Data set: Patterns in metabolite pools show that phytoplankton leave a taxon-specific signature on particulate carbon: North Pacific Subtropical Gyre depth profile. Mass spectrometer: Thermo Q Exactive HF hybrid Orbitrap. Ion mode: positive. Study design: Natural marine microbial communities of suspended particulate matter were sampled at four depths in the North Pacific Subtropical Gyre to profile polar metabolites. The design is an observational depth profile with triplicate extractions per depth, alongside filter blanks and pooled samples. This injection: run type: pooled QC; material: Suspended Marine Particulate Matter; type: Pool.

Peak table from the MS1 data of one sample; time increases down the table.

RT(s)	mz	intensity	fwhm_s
1065	112.018	6.9e4	29
1066	115.060	3.4e4	13
1071	94.547	5.0e4	15
1071	224.012	4.4e4	28
1073	387.199	6.8e4	76
1074	249.111	7.1e4	65
1074	210.088	4.5e4	107
1074	226.035	4.2e4	44
1075	445.241	4.4e4	62
1075	329.157	4.0e4	88
1075	503.283	3.6e4	62
1076	94.546	4.1e4	5
1077	144.982	5.3e5	242
1078	106.052	6.6e4	2
1078	115.076	6.3e4	2
1078	156.040	6.1e4	2
1078	187.098	4.0e4	1
1079	112.063	4.5e5	2
1079	126.103	1.7e5	1
1079	104.037	4.0e4	1
1079	222.736	7.0e4	2
1079	192.101	3.9e4	2
1080	148.051	5.5e4	3
1080	148.074	4.6e4	2
1080	132.056	1.6e5	3
